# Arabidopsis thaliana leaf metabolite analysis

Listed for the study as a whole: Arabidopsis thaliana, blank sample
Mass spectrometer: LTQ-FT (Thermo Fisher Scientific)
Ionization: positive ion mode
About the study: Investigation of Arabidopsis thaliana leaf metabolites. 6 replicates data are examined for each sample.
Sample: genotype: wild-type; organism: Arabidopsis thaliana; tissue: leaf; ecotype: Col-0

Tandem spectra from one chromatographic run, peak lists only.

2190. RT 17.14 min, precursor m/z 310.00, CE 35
177.04/8; 202.02/14; 204.06/22; 208.08/8; 209.09/11; 244.04/39; 245.07/22; 246.04/68; 247.16/12; 267.15/10; 267.92/64; 281.19/22; 282.00/100; 283.11/12

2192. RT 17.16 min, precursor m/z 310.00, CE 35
175.10/6; 177.12/6; 202.09/10; 204.09/22; 209.06/8; 244.06/38; 245.05/21; 246.07/68; 247.17/17; 267.09/8; 268.03/64; 281.16/19; 282.02/100; 283.07/13

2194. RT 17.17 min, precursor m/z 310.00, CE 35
202.02/16; 204.06/24; 209.15/10; 244.05/46; 245.09/27; 246.07/74; 247.16/18; 267.15/12; 267.93/71; 269.03/8; 279.97/10; 281.20/25; 282.01/100; 283.11/16

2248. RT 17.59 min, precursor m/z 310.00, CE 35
177.05/8; 201.99/17; 204.00/22; 209.11/8; 244.07/43; 245.18/30; 246.09/67; 247.09/19; 267.09/11; 267.94/68; 279.97/10; 281.24/21; 281.99/100; 283.10/13

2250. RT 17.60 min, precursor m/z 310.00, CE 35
177.07/6; 202.08/10; 204.09/19; 209.21/9; 244.01/29; 245.05/20; 246.05/58; 247.14/14; 267.12/7; 267.95/56; 268.92/6; 281.00/11; 281.97/100; 283.06/9

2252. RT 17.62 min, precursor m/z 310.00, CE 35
177.13/8; 202.01/11; 204.05/20; 208.07/6; 209.17/10; 244.00/30; 245.04/22; 246.08/72; 247.16/15; 267.15/10; 267.94/66; 281.04/12; 281.99/100; 283.11/13

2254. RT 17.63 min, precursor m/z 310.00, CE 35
177.11/9; 202.11/17; 204.00/21; 209.21/9; 244.04/43; 245.06/22; 246.03/67; 247.03/20; 267.09/8; 268.00/70; 280.05/11; 281.10/19; 282.03/100; 283.01/15

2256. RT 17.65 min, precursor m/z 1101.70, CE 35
339.12/6; 485.28/15; 486.23/8; 607.29/8; 647.31/25; 648.34/10; 665.25/100; 666.30/24; 859.36/6; 892.29/11; 1043.39/35; 1044.63/7; 1083.59/21; 1084.71/14

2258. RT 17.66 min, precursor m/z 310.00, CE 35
177.14/10; 202.12/12; 204.02/23; 208.13/7; 209.16/8; 244.08/39; 245.09/21; 246.08/61; 247.12/18; 267.12/8; 267.96/69; 281.17/19; 282.03/100; 282.98/12

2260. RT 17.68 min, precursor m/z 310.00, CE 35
177.14/8; 202.03/16; 204.09/23; 209.13/10; 244.06/43; 245.06/24; 246.02/67; 247.16/17; 267.21/10; 267.98/58; 280.06/9; 281.04/12; 282.00/100; 283.11/14

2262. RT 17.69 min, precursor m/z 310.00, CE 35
176.99/8; 202.01/17; 204.03/23; 208.10/8; 244.07/42; 245.07/23; 246.09/70; 247.11/21; 267.13/11; 267.93/69; 279.96/10; 281.14/22; 282.01/100; 283.11/11

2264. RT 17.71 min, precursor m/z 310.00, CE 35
177.15/7; 201.99/12; 204.09/21; 209.16/8; 210.11/7; 244.08/36; 245.06/21; 246.10/75; 247.06/22; 267.26/17; 267.94/68; 281.11/21; 282.02/100; 283.14/13

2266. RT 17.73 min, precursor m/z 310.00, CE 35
177.02/8; 202.01/15; 204.01/23; 208.07/6; 209.18/12; 244.04/39; 245.04/21; 246.05/69; 247.05/18; 267.04/8; 267.94/69; 281.18/19; 281.99/100; 283.08/13

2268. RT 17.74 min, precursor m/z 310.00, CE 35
177.13/7; 202.02/16; 203.96/23; 209.15/10; 244.05/44; 245.06/21; 246.05/69; 247.13/20; 267.16/7; 267.96/71; 279.97/7; 281.21/22; 282.03/100; 283.12/16

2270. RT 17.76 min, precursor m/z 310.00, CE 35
177.13/7; 201.98/17; 203.99/26; 209.09/10; 244.03/43; 245.01/26; 246.02/69; 247.11/15; 266.95/9; 267.96/57; 280.02/10; 280.99/13; 282.04/100; 283.10/15

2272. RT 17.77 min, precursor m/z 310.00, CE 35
176.97/7; 201.99/17; 203.14/7; 203.96/19; 209.13/8; 243.96/33; 245.00/19; 246.04/63; 247.04/16; 268.02/60; 280.03/7; 281.19/18; 282.01/100; 283.07/9

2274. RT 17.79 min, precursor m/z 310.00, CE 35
177.03/7; 202.03/18; 204.00/21; 209.07/10; 244.02/39; 245.07/21; 246.05/63; 247.05/17; 267.17/11; 267.93/54; 279.98/11; 281.15/23; 282.00/100; 283.05/11

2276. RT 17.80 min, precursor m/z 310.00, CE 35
177.10/7; 201.96/11; 203.08/7; 204.01/22; 209.11/11; 244.04/37; 245.11/22; 246.11/71; 247.12/21; 267.08/10; 267.96/68; 281.12/23; 282.02/100; 283.08/11

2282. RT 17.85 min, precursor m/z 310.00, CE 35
177.00/6; 202.04/13; 203.98/20; 208.08/7; 209.13/9; 244.01/30; 245.10/26; 246.03/63; 247.12/19; 266.97/7; 267.92/72; 281.02/19; 281.99/100; 283.09/10

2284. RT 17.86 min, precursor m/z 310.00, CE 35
177.16/8; 202.06/13; 204.05/22; 208.10/7; 244.11/38; 245.09/22; 246.09/64; 247.11/20; 267.12/13; 267.93/61; 280.09/7; 281.19/18; 282.06/100; 283.14/10

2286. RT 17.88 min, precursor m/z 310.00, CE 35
177.06/7; 201.97/12; 203.19/7; 203.99/18; 209.17/8; 244.09/41; 245.20/21; 246.09/66; 247.04/16; 267.14/10; 267.94/61; 280.93/13; 281.98/100; 283.11/12

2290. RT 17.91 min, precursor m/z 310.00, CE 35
177.16/7; 202.10/15; 203.13/6; 204.06/20; 209.10/12; 244.01/33; 245.09/20; 246.05/70; 247.08/15; 267.01/10; 267.98/72; 281.14/15; 282.03/100; 283.15/14

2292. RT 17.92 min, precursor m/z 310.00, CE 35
177.16/9; 202.04/10; 203.98/22; 209.01/9; 244.02/30; 245.08/20; 246.05/64; 247.08/14; 267.02/6; 267.96/59; 268.98/6; 281.08/14; 282.03/100; 283.00/11

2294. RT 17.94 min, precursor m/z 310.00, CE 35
201.98/15; 203.95/20; 209.13/9; 244.04/39; 245.06/26; 246.05/68; 247.09/17; 266.89/7; 267.93/70; 268.90/7; 279.95/6; 281.22/21; 281.98/100; 283.09/13

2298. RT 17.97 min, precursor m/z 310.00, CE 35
177.10/8; 201.99/18; 204.12/16; 208.12/7; 209.20/10; 243.98/35; 245.04/24; 246.04/60; 247.13/17; 267.07/10; 267.95/60; 281.15/19; 282.00/100; 283.09/12

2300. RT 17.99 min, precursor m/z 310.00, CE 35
177.12/6; 202.16/13; 204.07/21; 208.07/6; 209.09/8; 244.06/33; 245.06/22; 246.03/52; 247.00/16; 267.95/56; 268.96/6; 281.01/12; 282.03/100; 282.97/9

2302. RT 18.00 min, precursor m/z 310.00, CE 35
176.99/7; 202.02/11; 204.02/21; 208.13/8; 209.13/8; 244.06/35; 245.04/21; 246.09/69; 247.06/17; 267.04/8; 268.03/52; 281.04/12; 281.98/100; 283.13/12

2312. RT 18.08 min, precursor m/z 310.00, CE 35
177.16/8; 202.03/14; 204.08/22; 208.15/7; 209.10/10; 243.96/39; 245.04/26; 246.02/65; 247.05/17; 267.07/9; 267.95/64; 281.04/13; 281.99/100; 283.01/14

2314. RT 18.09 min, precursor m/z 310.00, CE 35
176.98/7; 202.00/14; 204.05/23; 209.18/9; 244.02/30; 245.08/20; 246.03/58; 247.13/16; 266.92/6; 268.01/57; 279.94/6; 280.97/15; 281.97/100; 283.07/10

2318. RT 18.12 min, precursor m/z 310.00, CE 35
201.99/14; 203.96/23; 208.04/6; 209.11/10; 244.03/34; 245.07/18; 246.02/59; 247.14/16; 267.05/8; 267.95/54; 279.98/8; 280.97/10; 281.97/100; 283.07/9

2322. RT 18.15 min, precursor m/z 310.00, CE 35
177.09/7; 202.03/12; 204.12/21; 209.06/9; 244.02/36; 245.06/22; 246.05/62; 247.04/16; 267.18/13; 267.99/55; 269.06/8; 281.11/21; 282.04/100; 283.08/14

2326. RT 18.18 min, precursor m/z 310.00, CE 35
177.15/8; 202.03/17; 204.00/20; 208.07/6; 209.10/10; 244.10/33; 245.10/19; 246.04/69; 247.08/17; 267.24/12; 267.96/57; 281.29/23; 282.05/100; 283.03/12

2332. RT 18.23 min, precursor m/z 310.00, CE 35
177.06/9; 202.09/16; 204.01/22; 209.11/8; 244.05/37; 245.04/18; 246.02/60; 247.10/18; 267.03/11; 267.95/64; 279.95/8; 280.96/17; 281.96/100; 283.07/12

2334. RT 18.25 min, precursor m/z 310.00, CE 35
202.06/16; 204.05/22; 208.14/7; 209.11/10; 244.08/42; 245.17/29; 246.09/61; 247.10/19; 266.93/9; 268.04/64; 280.02/9; 281.15/20; 282.04/100; 283.11/12

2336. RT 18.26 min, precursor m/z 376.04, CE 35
307.98/100; 309.09/11

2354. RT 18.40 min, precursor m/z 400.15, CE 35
170.10/7; 238.06/100; 367.09/26

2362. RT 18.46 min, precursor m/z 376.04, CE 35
307.98/100; 308.99/12

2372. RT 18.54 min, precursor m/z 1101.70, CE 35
485.31/13; 486.25/9; 536.26/5; 607.35/8; 647.28/24; 648.31/5; 665.27/100; 666.37/25; 745.22/5; 891.58/9; 892.46/13; 1043.41/38; 1083.54/23; 1084.71/14

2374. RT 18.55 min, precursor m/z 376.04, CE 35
307.98/100; 309.04/12

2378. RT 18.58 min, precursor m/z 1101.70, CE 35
339.22/7; 485.29/14; 486.25/12; 607.30/10; 647.20/19; 648.29/8; 665.33/100; 666.39/34; 891.48/6; 892.40/11; 1043.39/40; 1044.56/7; 1083.64/26; 1084.71/14

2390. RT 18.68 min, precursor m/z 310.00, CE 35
177.10/7; 201.98/16; 203.99/27; 209.14/11; 244.03/37; 245.11/21; 246.09/69; 247.21/20; 267.10/10; 267.93/56; 279.99/9; 281.01/17; 282.00/100; 283.14/10

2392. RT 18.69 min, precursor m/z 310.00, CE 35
177.10/9; 201.98/11; 204.04/23; 208.17/7; 209.12/11; 244.02/37; 245.02/22; 246.06/67; 247.19/19; 266.96/8; 267.90/64; 281.20/24; 282.02/100; 283.05/11

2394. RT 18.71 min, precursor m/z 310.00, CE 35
177.09/7; 202.04/14; 204.11/22; 209.07/11; 210.08/6; 244.06/36; 245.05/20; 246.05/71; 247.01/18; 267.08/13; 267.94/56; 281.02/14; 282.03/100; 283.08/11

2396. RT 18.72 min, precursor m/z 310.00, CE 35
177.09/6; 202.11/10; 204.09/21; 209.15/9; 244.07/27; 245.09/21; 246.03/62; 247.13/16; 267.14/7; 267.96/52; 269.02/7; 280.96/13; 282.06/100; 283.12/8

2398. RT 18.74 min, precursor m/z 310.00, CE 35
177.10/7; 202.16/13; 204.09/20; 209.18/10; 244.03/37; 245.01/20; 246.02/64; 247.14/17; 267.27/10; 267.96/53; 280.11/7; 281.19/24; 282.00/100; 283.09/10

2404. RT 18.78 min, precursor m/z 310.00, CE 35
202.08/13; 203.98/21; 208.09/7; 209.07/9; 244.01/35; 245.09/20; 246.01/63; 246.99/14; 267.06/7; 267.97/69; 280.09/7; 280.98/9; 282.01/100; 283.08/10

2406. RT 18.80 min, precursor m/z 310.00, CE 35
202.04/13; 203.98/19; 208.01/6; 209.07/7; 244.03/33; 245.05/25; 246.04/62; 247.16/14; 267.24/10; 267.95/59; 269.01/7; 281.15/19; 282.01/100; 283.10/11

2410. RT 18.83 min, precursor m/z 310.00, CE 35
177.16/7; 202.08/12; 204.00/24; 209.12/12; 210.09/6; 244.05/34; 245.06/18; 246.05/63; 247.10/17; 267.11/7; 267.95/63; 281.16/17; 282.01/100; 283.04/12

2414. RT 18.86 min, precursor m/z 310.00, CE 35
177.13/10; 202.02/15; 204.08/21; 209.06/10; 244.03/46; 245.02/26; 246.04/73; 247.01/20; 267.15/12; 268.03/62; 279.98/7; 281.15/18; 282.01/100; 283.11/15

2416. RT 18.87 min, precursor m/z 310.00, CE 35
177.13/7; 202.11/11; 204.07/20; 209.10/8; 244.08/39; 245.07/18; 246.05/64; 247.11/17; 267.15/9; 267.93/53; 280.00/6; 281.04/13; 282.00/100; 283.12/12

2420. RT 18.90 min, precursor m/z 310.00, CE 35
177.11/7; 202.10/12; 204.07/23; 208.13/6; 209.08/11; 244.05/36; 245.06/18; 246.07/65; 247.16/14; 267.19/11; 267.98/62; 281.08/16; 281.99/100; 283.09/12

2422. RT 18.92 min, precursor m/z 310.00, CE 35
202.01/15; 203.22/6; 204.04/20; 209.18/7; 244.04/42; 245.18/28; 246.10/63; 247.13/19; 266.97/9; 268.02/63; 269.06/9; 281.15/15; 282.01/100; 283.11/12

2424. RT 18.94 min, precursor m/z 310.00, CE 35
177.06/8; 202.00/11; 204.02/23; 209.20/10; 244.05/35; 245.04/19; 246.06/70; 247.02/16; 267.16/11; 267.94/57; 269.02/7; 281.02/12; 282.02/100; 283.08/11

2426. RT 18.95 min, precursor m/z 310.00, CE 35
202.01/13; 203.13/8; 204.09/18; 209.10/9; 244.04/37; 245.04/20; 246.09/69; 247.19/15; 266.96/8; 267.91/63; 280.00/7; 281.17/18; 282.00/100; 283.08/12

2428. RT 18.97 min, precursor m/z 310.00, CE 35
177.02/8; 202.01/12; 203.05/5; 204.02/18; 209.14/11; 244.03/37; 245.01/17; 246.04/64; 247.06/18; 267.08/6; 267.96/55; 281.11/18; 282.04/100; 283.01/14

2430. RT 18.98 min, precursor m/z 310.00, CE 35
202.02/15; 204.09/22; 208.06/6; 209.13/9; 244.02/34; 245.07/24; 246.04/70; 247.01/19; 267.10/8; 268.03/62; 269.07/8; 281.05/13; 282.02/100; 283.10/11

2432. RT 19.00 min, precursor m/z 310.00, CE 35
177.06/7; 201.98/12; 204.04/21; 209.09/8; 210.07/7; 244.04/38; 245.17/23; 246.10/53; 247.06/15; 266.89/7; 267.93/63; 280.96/15; 282.01/100; 282.97/13

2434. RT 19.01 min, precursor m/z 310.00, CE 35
202.07/15; 204.07/21; 208.13/7; 209.17/8; 244.06/33; 245.04/17; 246.11/56; 247.09/15; 267.17/11; 267.92/65; 268.98/7; 281.20/19; 282.02/100; 283.10/14

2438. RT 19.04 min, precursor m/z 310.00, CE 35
177.04/8; 202.03/12; 204.01/19; 208.13/5; 209.24/9; 244.15/33; 245.04/17; 246.02/62; 247.12/20; 266.97/7; 268.00/60; 280.97/14; 282.01/100; 283.07/12

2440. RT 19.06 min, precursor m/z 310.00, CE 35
177.05/8; 202.04/12; 204.12/22; 209.18/10; 244.04/36; 245.07/21; 246.08/67; 247.14/17; 267.13/9; 267.94/58; 268.97/10; 281.06/17; 281.99/100; 283.08/14
